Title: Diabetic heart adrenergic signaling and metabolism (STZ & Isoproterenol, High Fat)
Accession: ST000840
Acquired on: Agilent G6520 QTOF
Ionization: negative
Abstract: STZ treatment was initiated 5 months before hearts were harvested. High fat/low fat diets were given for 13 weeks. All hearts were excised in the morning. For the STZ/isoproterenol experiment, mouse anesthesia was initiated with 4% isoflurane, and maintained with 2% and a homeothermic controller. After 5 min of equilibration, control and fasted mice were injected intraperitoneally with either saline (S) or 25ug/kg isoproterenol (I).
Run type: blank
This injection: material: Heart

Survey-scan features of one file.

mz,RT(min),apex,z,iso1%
157.004,4.75,1.5e3,-,-
361.084,4.75,1.5e3,-,-
369.167,4.75,1.5e3,-,-
347.242,4.77,2.5e3,1,34
465.259,4.77,2.1e3,-,-
147.107,4.77,1.7e3,-,-
181.072,4.77,1.7e3,-,-
149.041,4.77,1.6e3,-,-
398.209,4.77,1.6e3,-,-
333.192,4.79,4.3e3,1,27
260.010,4.79,4.1e3,-,-
172.970,4.79,2.0e3,-,-
483.275,4.80,2.2e3,-,-
397.205,4.82,6.1e3,-,-
211.121,4.82,4.3e3,-,-
209.107,4.82,1.6e3,-,-
487.305,4.84,6.3e3,1,30
425.164,4.84,5.9e3,-,-
778.485,4.84,3.1e3,1,50
443.115,4.84,1.6e3,-,-
556.306,4.87,4.2e3,1,36
283.142,4.87,2.0e3,-,-
898.464,4.87,1.6e3,-,-
311.208,4.89,5.6e3,-,-
155.098,4.89,2.3e3,-,-
151.033,4.89,1.7e3,-,-
535.200,4.92,1.9e3,1,53
110.969,4.95,3.7e3,-,-
220.066,4.95,2.6e3,-,-
131.054,4.95,1.9e3,-,-
349.184,4.95,1.5e3,-,-
165.033,4.97,5.0e3,-,-
183.093,4.97,2.8e3,-,-
804.508,4.97,2.4e3,-,-
570.443,4.97,1.5e3,-,-
432.295,4.99,5.0e3,-,-
443.261,4.99,3.6e3,1,32
475.308,4.99,2.1e3,-,-
375.268,4.99,1.9e3,-,-
211.079,5.00,3.3e3,-,-
227.985,5.00,3.0e3,-,-
836.515,5.00,1.6e3,-,-
188.016,5.02,1.8e3,-,-
381.139,5.04,3.3e3,1,25
113.089,5.04,2.4e3,-,-
166.040,5.04,2.1e3,-,-
277.199,5.04,2.1e3,-,-
805.509,5.04,1.6e3,-,-
245.996,5.05,5.7e3,-,-
329.219,5.05,3.4e3,-,-
93.029,5.05,3.4e3,-,-
171.123,5.05,2.3e3,-,-
277.202,5.05,2.0e3,-,-
1057.990,5.07,4.6e3,1,35
245.070,5.08,2.3e3,-,-
433.301,5.08,2.1e3,-,-
314.092,5.08,1.5e3,-,-
252.032,5.10,4.0e3,-,-
787.566,5.10,1.5e3,-,-
171.095,5.12,4.3e3,-,-
790.526,5.13,3.5e3,-,-
172.950,5.17,1.7e3,-,-
171.125,5.18,2.0e3,-,-
791.529,5.22,1.8e3,-,-
765.526,5.22,1.7e3,-,-
200.118,5.23,2.6e3,-,-
385.220,5.23,2.5e3,-,-
61.984,5.23,2.1e3,-,-
270.194,5.27,2.3e3,-,-
294.045,5.28,5.5e3,1,17
213.008,5.28,4.5e3,1,13
107.043,5.28,4.0e3,-,-
197.062,5.28,2.5e3,-,-
781.520,5.28,2.0e3,-,-
433.273,5.28,1.8e3,-,-
813.519,5.28,1.6e3,-,-
768.501,5.30,1.7e3,-,-
222.981,5.32,5.5e3,-,-
1036.005,5.32,2.7e3,1,27
727.430,5.32,1.5e3,-,-
896.579,5.32,1.5e3,-,-
127.058,5.33,1.5e3,-,-
267.061,5.35,4.7e3,-,-
258.951,5.35,3.1e3,-,-
256.955,5.35,2.6e3,-,-
911.590,5.35,1.8e3,-,-
152.028,5.35,1.5e3,-,-
167.027,5.37,4.1e3,-,-
812.514,5.37,2.6e3,-,-
196.065,5.37,1.8e3,-,-
485.292,5.37,1.6e3,-,-
431.298,5.38,6.4e3,1,39
721.454,5.38,3.3e3,1,71
197.067,5.38,2.2e3,-,-
154.938,5.38,1.5e3,-,-
391.190,5.42,1.4e3,-,-
108.038,5.43,4.9e3,-,-
243.158,5.43,4.7e3,1,11
695.440,5.43,2.6e3,1,44
381.356,5.43,2.5e3,1,35
199.158,5.43,2.3e3,-,-
123.037,5.43,1.5e3,-,-
505.314,5.43,1.4e3,-,-
202.052,5.45,3.1e3,-,-
277.142,5.45,3.0e3,-,-
159.035,5.45,2.9e3,-,-
986.615,5.45,1.8e3,1,52
471.280,5.45,1.7e3,-,-
147.042,5.47,5.2e3,-,-
571.266,5.47,3.6e3,1,33
1010.613,5.47,2.9e3,1,65
318.084,5.47,2.2e3,-,-
176.062,5.47,2.2e3,-,-
148.038,5.47,1.7e3,-,-
387.235,5.47,1.4e3,-,-
229.142,5.48,6.1e3,-,-
292.059,5.48,4.4e3,-,-
780.516,5.48,3.9e3,-,-
868.539,5.48,3.8e3,-,-
256.212,5.48,2.9e3,-,-
389.253,5.48,2.9e3,1,39
120.036,5.48,2.4e3,-,-
211.067,5.48,2.4e3,-,-
445.271,5.48,1.6e3,-,-
263.007,5.48,1.5e3,-,-
497.258,5.50,5.1e3,1,36
316.102,5.50,4.1e3,1,32
369.211,5.50,3.3e3,1,26
503.300,5.50,2.3e3,-,-
483.279,5.50,1.6e3,-,-
157.077,5.52,4.5e3,-,-
151.032,5.52,3.5e3,-,-
170.997,5.52,3.5e3,-,-
367.196,5.52,3.1e3,-,-
788.512,5.52,2.6e3,1,50
183.090,5.52,2.4e3,-,-
413.280,5.52,2.2e3,-,-
220.106,5.52,1.9e3,-,-
256.083,5.52,1.9e3,-,-
269.137,5.53,6.1e3,-,-
514.264,5.53,5.1e3,-,-
102.050,5.53,1.6e3,-,-
127.045,5.55,2.4e3,-,-
156.051,5.55,2.2e3,-,-
206.070,5.55,1.9e3,-,-
196.061,5.55,1.9e3,-,-
211.120,5.55,1.6e3,-,-
236.080,5.57,4.6e3,-,-
734.505,5.57,2.0e3,-,-
515.278,5.57,1.8e3,-,-
189.103,5.57,1.6e3,-,-
341.096,5.57,1.5e3,-,-
221.107,5.57,1.4e3,-,-
506.245,5.58,5.1e3,1,37
869.550,5.58,2.7e3,1,46
470.268,5.58,2.0e3,-,-
427.242,5.58,1.9e3,-,-
402.193,5.58,1.8e3,1,38
177.118,5.60,6.3e3,-,-
508.254,5.60,3.0e3,1,43
202.097,5.60,2.9e3,-,-
367.341,5.60,2.0e3,-,-
125.994,5.60,1.9e3,-,-
789.524,5.62,1.5e3,-,-
697.453,5.63,4.4e3,-,-
263.115,5.63,4.3e3,-,-
528.213,5.63,3.9e3,1,35
229.146,5.63,2.8e3,-,-
756.520,5.65,3.6e3,1,45
71.045,5.65,3.4e3,-,-
845.543,5.65,2.7e3,-,-
1001.884,5.65,2.4e3,1,28
999.884,5.65,2.4e3,-,-
671.441,5.65,2.3e3,-,-
876.468,5.65,1.8e3,-,-
255.114,5.65,1.8e3,-,-
852.478,5.65,1.7e3,1,41
600.206,5.65,1.7e3,-,-
133.043,5.67,5.4e3,-,-
795.504,5.67,4.6e3,-,-
138.866,5.67,2.5e3,-,-
136.871,5.67,2.4e3,-,-
838.483,5.67,2.0e3,1,53
860.452,5.67,1.6e3,1,44
182.038,5.67,1.6e3,-,-
333.191,5.68,6.4e3,1,28
820.522,5.68,4.0e3,1,28
850.462,5.68,2.4e3,-,-
121.022,5.70,2.9e3,-,-
876.476,5.70,1.8e3,1,54
102.054,5.70,1.5e3,-,-
698.464,5.72,2.9e3,1,43
796.503,5.72,1.5e3,-,-
165.034,5.73,4.9e3,-,-
874.464,5.75,1.9e3,1,64
852.465,5.75,1.6e3,1,56
177.013,5.76,3.4e3,-,-
241.106,5.76,3.2e3,-,-
147.057,5.76,2.9e3,-,-
190.044,5.76,2.4e3,-,-
